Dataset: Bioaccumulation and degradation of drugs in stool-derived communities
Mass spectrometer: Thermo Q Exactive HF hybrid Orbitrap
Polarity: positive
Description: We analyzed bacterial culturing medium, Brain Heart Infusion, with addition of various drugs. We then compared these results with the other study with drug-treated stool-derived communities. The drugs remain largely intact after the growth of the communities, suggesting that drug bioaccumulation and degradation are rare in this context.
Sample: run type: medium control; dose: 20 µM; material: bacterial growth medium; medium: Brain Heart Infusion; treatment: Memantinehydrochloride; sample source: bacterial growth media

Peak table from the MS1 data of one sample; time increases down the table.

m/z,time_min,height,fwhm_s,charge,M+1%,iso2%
301.0480,0.74,6.5e5,4,-,-,-
196.0581,0.74,6.1e5,3,-,-,-
296.0691,0.74,5.0e5,4,-,-,-
148.0605,0.74,3.6e5,27,-,-,-
266.1499,0.74,3.5e5,11,-,-,-
96.0447,0.74,3.5e5,5,-,-,-
247.1074,0.75,7.7e5,4,-,-,-
439.1323,0.75,6.2e5,3,-,-,-
529.2661,0.75,3.9e5,3,-,-,-
184.9856,0.76,3.5e6,19,-,-,-
186.9810,0.76,1.5e6,16,-,-,-
159.1129,0.76,1.5e6,6,-,-,-
296.1353,0.76,9.7e5,5,-,-,-
291.1342,0.76,7.3e5,7,-,-,-
212.0917,0.76,7.2e5,6,-,-,-
288.1342,0.76,6.1e5,5,-,-,-
163.0866,0.76,5.7e5,7,-,-,-
270.1813,0.76,3.7e5,12,-,-,-
188.9786,0.76,3.6e5,6,-,-,-
291.1550,0.76,1.4e6,6,-,-,-
252.1230,0.76,7.4e5,7,-,-,-
140.9958,0.76,5.9e5,15,-,-,-
305.8995,0.76,3.9e5,12,-,-,-
345.0790,0.76,3.5e5,2,-,-,-
298.1760,0.76,3.4e5,6,-,-,-
205.1700,0.77,4.8e6,5,1,14,-
227.1542,0.77,4.7e6,6,1,18,-
158.0812,0.77,2.2e6,5,-,-,-
328.9155,0.77,1.8e6,10,-,-,-
139.9879,0.77,1.4e6,17,-,-,-
317.0302,0.77,1.2e6,5,-,-,-
287.8888,0.77,1.0e6,11,-,-,-
224.0117,0.77,9.6e5,13,-,-,-
198.1126,0.77,9.1e5,7,-,-,-
184.0969,0.77,7.4e5,5,-,-,-
111.0556,0.77,5.0e5,3,-,-,-
99.0139,0.77,3.4e5,5,-,-,-
351.1553,0.77,3.4e5,5,-,-,-
176.0918,0.78,2.6e6,2,-,-,-
130.0864,0.78,2.0e6,5,-,-,-
